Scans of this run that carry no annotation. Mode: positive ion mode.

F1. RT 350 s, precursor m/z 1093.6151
Dominant: m/z 344.181
Major: m/z 926.496
Minor: m/z 1032.595 928.500 927.506 865.487 585.327 584.331 583.323 472.236 456.264 455.266 454.233 345.184 342.179 247.126 245.115 227.102

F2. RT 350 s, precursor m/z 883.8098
Dominant: m/z 344.187 340.165
Major: m/z 817.447 817.100 454.242 453.249 227.105 226.118
Minor: m/z 816.767 653.349 637.330 583.325 523.292 426.259 425.250 341.161 247.134 173.127

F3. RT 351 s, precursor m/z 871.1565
Dominant: m/z 344.183
Major: m/z 653.363 583.329 227.102
Minor: m/z 654.367 638.356 584.327 455.264 454.244 453.243 345.184 342.182 340.161 296.197 229.119 226.117 199.107 197.126

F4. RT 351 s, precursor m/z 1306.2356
Dominant: m/z 926.502 344.182
Major: m/z 927.505 653.361 583.325
Minor: m/z 1033.609 1032.614 928.511 654.355 638.351 635.354 584.321 472.238 455.259 454.222 453.251 345.182 227.103

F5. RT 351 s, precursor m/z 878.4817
Dominant: m/z 344.180
Major: m/z 583.325 453.245 227.101 226.120
Minor: m/z 763.946 654.361 653.354 638.349 584.324 474.277 473.273 455.264 427.264 345.185 340.175 229.119 199.110

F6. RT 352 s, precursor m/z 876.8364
Dominant: m/z 344.182
Major: m/z 764.423 653.363 638.356 584.329 583.323 473.280 453.245 342.183 340.163 227.102
Minor: m/z 456.258 455.276 455.246 454.225 345.182 200.139 169.136

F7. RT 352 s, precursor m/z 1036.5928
Dominant: m/z 344.179
Major: m/z 583.315 227.101
Minor: m/z 1034.459 927.486 926.504 865.035 834.506 751.413 584.327 486.270 472.250 454.225 345.182 342.171 326.174 245.120 229.160

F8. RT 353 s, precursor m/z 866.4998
Dominant: m/z 473.275
Minor: m/z 639.367 638.357 610.329 583.320 475.289 474.291 376.219 360.202 344.200 342.189 340.174 279.170 245.120 226.105 200.145 197.125 120.082

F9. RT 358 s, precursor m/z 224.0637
Dominant: m/z 207.032 190.998
Major: m/z 209.007 149.105
Minor: m/z 211.009 208.152 208.032 193.008 192.000 170.030 169.030 167.117 164.986 151.084 148.097 135.090 123.089 92.056

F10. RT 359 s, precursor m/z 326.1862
Dominant: m/z 135.092
Major: m/z 136.101
Minor: m/z 308.174 180.152 179.153 125.021 108.089 80.061 65.929
Trace: m/z 308.142 297.120 252.080 240.047 237.085 178.144 151.108 147.107 118.067

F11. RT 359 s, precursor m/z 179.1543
Dominant: m/z 179.154 123.089 122.084
Major: m/z 121.076
Minor: m/z 144.076 136.101 136.043 135.088 124.097 119.084 109.066 108.068 96.068 95.060 94.064 82.049

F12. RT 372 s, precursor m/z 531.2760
Dominant: m/z 119.085
Minor: m/z 263.124 135.079 133.062 120.088
Trace: m/z 157.101 134.071 117.069 111.042 107.083

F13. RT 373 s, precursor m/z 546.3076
Dominant: m/z 119.084
Major: m/z 135.078
Minor: m/z 281.134 132.103 120.087 115.051 107.088
Trace: m/z 544.251 492.491 415.167 235.096 221.105 173.090 147.056 136.084 133.084 103.021 86.035

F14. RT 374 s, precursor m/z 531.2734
Dominant: m/z 119.086
Minor: m/z 407.220 264.124 263.119 239.160 229.162 139.087 136.083 135.078 129.057 120.088 120.069 116.108 107.084 91.040 86.098
Trace: m/z 266.174 213.072

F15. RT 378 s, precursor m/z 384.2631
Dominant: m/z 179.153 136.097
Major: m/z 206.113
Minor: m/z 180.154 150.054 137.101 135.090 123.090
Trace: m/z 366.265 331.136 227.269 208.121 207.124 207.081 164.067 124.099 123.130 81.066

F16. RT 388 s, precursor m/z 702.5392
Dominant: m/z 355.069
Major: m/z 359.012 356.073 299.057 285.012 223.062 133.085
Minor: m/z 503.315 429.083 371.098 357.060 341.015 300.064 281.052 225.046 177.113 167.056 89.058

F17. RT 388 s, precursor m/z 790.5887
Dominant: m/z 790.598 591.356 133.086
Major: m/z 592.363 221.141 177.114 89.058
Minor: m/z 547.334 371.207 353.211 309.200 283.179 267.184 265.165 219.134 194.987 184.077 134.091

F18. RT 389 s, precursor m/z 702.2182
Dominant: m/z 355.072
Major: m/z 359.030 356.072 299.063 285.010 223.065
Minor: m/z 429.092 373.092 371.105 360.031 357.070 341.017 300.058 297.083 281.051 266.999 225.044 133.085

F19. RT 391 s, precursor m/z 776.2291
Dominant: m/z 355.069
Major: m/z 429.097 371.114 359.031 356.072 299.064 223.066
Minor: m/z 430.089 373.100 372.106 360.022 357.079 341.023 300.061 285.009 281.053 225.042 167.055

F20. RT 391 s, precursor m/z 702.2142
Dominant: m/z 355.069
Major: m/z 371.103 359.031 356.069 299.061 285.017 223.065
Minor: m/z 445.112 430.087 429.083 372.112 357.065 341.018 300.061 297.089 281.051 225.046 167.057

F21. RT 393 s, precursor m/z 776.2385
Dominant: m/z 355.069
Major: m/z 371.100 359.027 356.072 299.060 285.006 223.063
Minor: m/z 429.092 372.100 360.028 357.071 341.016 300.059 297.079 281.052 267.000 225.040 167.055

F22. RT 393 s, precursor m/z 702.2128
Dominant: m/z 355.072
Major: m/z 429.087 371.104 359.029 356.068 341.017 299.062 285.004 223.065
Minor: m/z 372.096 357.072 301.058 297.083 281.054 267.000 225.048 224.071 149.042

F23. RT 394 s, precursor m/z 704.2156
Dominant: m/z 355.070
Major: m/z 429.091 359.026 356.070 341.013 299.058 285.011 223.066
Minor: m/z 371.090 360.031 357.065 357.045 300.070 281.047 266.997 225.050 224.064 167.051

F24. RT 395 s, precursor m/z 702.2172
Dominant: m/z 355.070 299.058
Major: m/z 429.077 371.103 359.025 357.072 356.069 285.014 267.001 225.042 223.063
Minor: m/z 445.130 371.156 360.023 341.018 281.049 167.049 149.040

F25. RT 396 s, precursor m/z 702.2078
Dominant: m/z 355.073
Major: m/z 359.041 356.068 299.060 285.007 225.044 223.069
Minor: m/z 429.090 371.112 361.022 360.032 357.065 303.025 300.076 281.051 224.063 207.032 149.042

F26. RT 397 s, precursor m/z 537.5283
Dominant: m/z 282.277
Major: m/z 283.285
Minor: m/z 357.069 356.065 355.070 301.057 300.304 299.301 299.061 285.012 282.221 281.298 281.047 267.003 225.044 223.067 207.031
Trace: m/z 373.085

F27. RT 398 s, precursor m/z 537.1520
Dominant: m/z 282.279
Major: m/z 283.285
Minor: m/z 355.071 303.024 300.307 299.303 299.065 285.001 281.295 281.051 223.063 167.056
Trace: m/z 357.056 298.075 284.273 267.001 226.047 207.035

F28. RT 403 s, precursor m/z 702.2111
Dominant: m/z 355.071
Major: m/z 371.105 359.029 356.066 299.061 225.041 223.062
Minor: m/z 429.090 361.020 357.072 341.015 286.003 285.013 281.050 268.987 267.000 224.061 149.042

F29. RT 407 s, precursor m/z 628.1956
Dominant: m/z 355.069
Major: m/z 356.067 299.060 285.008 223.063
Minor: m/z 429.089 373.080 372.098 371.099 359.029 357.066 341.015 300.060 281.049 266.997 225.044 224.063 207.030

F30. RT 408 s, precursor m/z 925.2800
Dominant: m/z 355.072
Major: m/z 429.089 371.099 359.028 356.071 299.063
Minor: m/z 445.115 431.094 430.101 373.092 372.113 360.023 357.070 341.013 285.006 281.052 225.045 223.064

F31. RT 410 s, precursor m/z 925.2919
Dominant: m/z 371.104 355.075
Major: m/z 430.089 429.094 359.038 356.072 299.061
Minor: m/z 445.105 431.089 373.099 372.098 361.037 357.077 341.015 285.003 281.052 225.047 223.065

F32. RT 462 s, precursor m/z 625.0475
Dominant: m/z 622.030
Major: m/z 623.031
Minor: m/z 558.012 540.001 477.988
Trace: m/z 541.015 475.973 455.989 413.974 393.974 331.958

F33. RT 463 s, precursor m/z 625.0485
Dominant: m/z 622.020
Major: m/z 623.024
Minor: m/z 539.992
Trace: m/z 557.999 541.006 477.984 475.980 455.975 393.962

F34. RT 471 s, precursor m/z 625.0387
Dominant: m/z 622.029
Major: m/z 623.030
Minor: m/z 540.010 477.995
Trace: m/z 558.019 541.013 475.998 455.987 393.974

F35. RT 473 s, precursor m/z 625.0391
Dominant: m/z 622.031
Major: m/z 623.031
Minor: m/z 540.006 477.988
Trace: m/z 558.030 541.009 475.992 455.990 415.975 393.969 331.958 289.943

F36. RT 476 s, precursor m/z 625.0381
Dominant: m/z 622.032
Major: m/z 623.033
Minor: m/z 539.998
Trace: m/z 558.035 541.005 477.985 476.006 455.978 393.963

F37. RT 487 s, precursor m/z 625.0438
Dominant: m/z 622.028
Major: m/z 623.034
Minor: m/z 540.008 477.991
Trace: m/z 558.016 541.003 475.991 455.989 393.970

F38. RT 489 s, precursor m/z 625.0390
Dominant: m/z 622.032
Major: m/z 623.034
Minor: m/z 540.012
Trace: m/z 558.017 541.012 477.992 475.998 455.991 413.979 393.975 331.960

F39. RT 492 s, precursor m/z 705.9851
Dominant: m/z 644.008
Minor: m/z 705.981 645.019 622.042 414.874
Trace: m/z 644.975 644.102 571.928 516.923 490.075 456.905 430.891 419.923

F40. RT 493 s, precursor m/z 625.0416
Dominant: m/z 622.027
Major: m/z 623.031
Minor: m/z 558.015 540.002 477.986
Trace: m/z 541.006 475.986 455.987 415.969 413.974 393.967 331.953

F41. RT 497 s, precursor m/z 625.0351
Dominant: m/z 622.028
Major: m/z 623.030
Minor: m/z 540.007
Trace: m/z 558.019 541.008 477.989 475.993 455.984 393.970

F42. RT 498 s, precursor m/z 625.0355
Dominant: m/z 622.031
Major: m/z 623.033
Minor: m/z 540.007 477.990
Trace: m/z 558.016 541.008 475.995 455.986 413.978 393.970

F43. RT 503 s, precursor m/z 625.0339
Dominant: m/z 622.026
Major: m/z 623.030
Minor: m/z 540.006 477.986
Trace: m/z 558.019 541.008 475.995 455.988 393.973 331.956

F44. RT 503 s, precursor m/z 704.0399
Dominant: m/z 644.012
Minor: m/z 645.043 645.007 622.001 602.021 490.064 167.038
Trace: m/z 396.095 394.986

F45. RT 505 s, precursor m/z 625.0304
Dominant: m/z 622.030
Major: m/z 623.033
Minor: m/z 540.009
Trace: m/z 558.015 541.006 477.987 475.992 455.985 393.969

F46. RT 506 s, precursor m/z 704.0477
Dominant: m/z 644.017
Minor: m/z 645.014 621.438 506.699 457.987 455.956 385.955 338.852

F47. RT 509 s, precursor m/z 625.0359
Dominant: m/z 622.017
Major: m/z 623.019
Minor: m/z 540.002
Trace: m/z 558.010 541.003 477.986 475.992 393.974

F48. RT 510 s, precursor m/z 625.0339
Dominant: m/z 622.027
Major: m/z 623.032
Minor: m/z 540.004
Trace: m/z 558.015 541.008 477.992 475.989 455.988 415.972 393.978

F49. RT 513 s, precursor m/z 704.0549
Dominant: m/z 644.004
Minor: m/z 645.997 645.010 644.089 643.884 621.998 602.020 484.007 476.882 471.932 414.941 356.914 307.980 258.966 185.046 176.032 175.032
Trace: m/z 643.840

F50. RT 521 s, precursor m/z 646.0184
Dominant: m/z 644.015
Minor: m/z 643.919 476.170 416.685 384.910 383.019 372.961 370.290 344.856 330.984 276.171 240.980 239.031 192.837

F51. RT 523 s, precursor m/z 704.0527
Dominant: m/z 644.017
Minor: m/z 646.021 645.042 644.999 637.126 622.025 603.027 566.862 393.941 391.023 312.947 290.900 282.974 226.066

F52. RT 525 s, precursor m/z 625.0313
Dominant: m/z 622.036
Major: m/z 623.039
Minor: m/z 540.006
Trace: m/z 558.022 541.017 477.988 475.987 455.989 393.971 331.953

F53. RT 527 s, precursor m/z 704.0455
Dominant: m/z 644.005
Major: m/z 645.014
Minor: m/z 646.015 603.036 602.077 582.008 561.989 413.856 410.886 394.842 292.013 264.941 219.008 172.872 167.031
Trace: m/z 647.161 542.150

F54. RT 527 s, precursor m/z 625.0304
Dominant: m/z 622.028
Major: m/z 623.032
Minor: m/z 540.008
Trace: m/z 558.016 541.011 477.989 475.995 455.984 415.975 413.979 393.969 331.954

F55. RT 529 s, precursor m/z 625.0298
Dominant: m/z 622.033
Major: m/z 623.036
Minor: m/z 540.009 477.988
Trace: m/z 558.017 541.012 475.994 455.987 415.971 413.979 393.970 331.955

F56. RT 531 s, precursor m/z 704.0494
Dominant: m/z 644.009
Minor: m/z 645.006 602.021 556.873
Trace: m/z 682.797 622.041 546.397 544.938 513.857 498.995 470.784 407.898 380.115 341.886 225.066 222.903 193.042

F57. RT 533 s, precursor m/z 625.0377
Dominant: m/z 622.024
Major: m/z 623.028
Minor: m/z 540.002 477.986
Trace: m/z 558.017 541.005 475.993 455.981 415.971 393.970

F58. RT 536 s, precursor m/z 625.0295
Dominant: m/z 622.027
Major: m/z 623.030
Minor: m/z 540.002
Trace: m/z 558.018 541.012 477.990 475.993 455.993 415.973 393.970 331.954

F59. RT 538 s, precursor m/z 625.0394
Dominant: m/z 622.029
Major: m/z 623.033
Minor: m/z 540.007 477.991
Trace: m/z 558.016 541.010 475.993 455.986 415.973 393.970 331.953

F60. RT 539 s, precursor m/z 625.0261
Dominant: m/z 622.020
Major: m/z 623.023
Minor: m/z 539.998 477.983
Trace: m/z 558.008 541.002 475.986 455.982 415.968 413.970 393.963 331.947

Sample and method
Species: Staphylococcus aureus
Instrument: impact
Study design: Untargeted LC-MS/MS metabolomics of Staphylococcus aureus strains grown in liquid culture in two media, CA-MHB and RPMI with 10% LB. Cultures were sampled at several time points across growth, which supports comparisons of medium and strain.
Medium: RPMI + 10% LB
Strain: D712
Method: positive polarity, MS2
Time: 5.25 h
Study: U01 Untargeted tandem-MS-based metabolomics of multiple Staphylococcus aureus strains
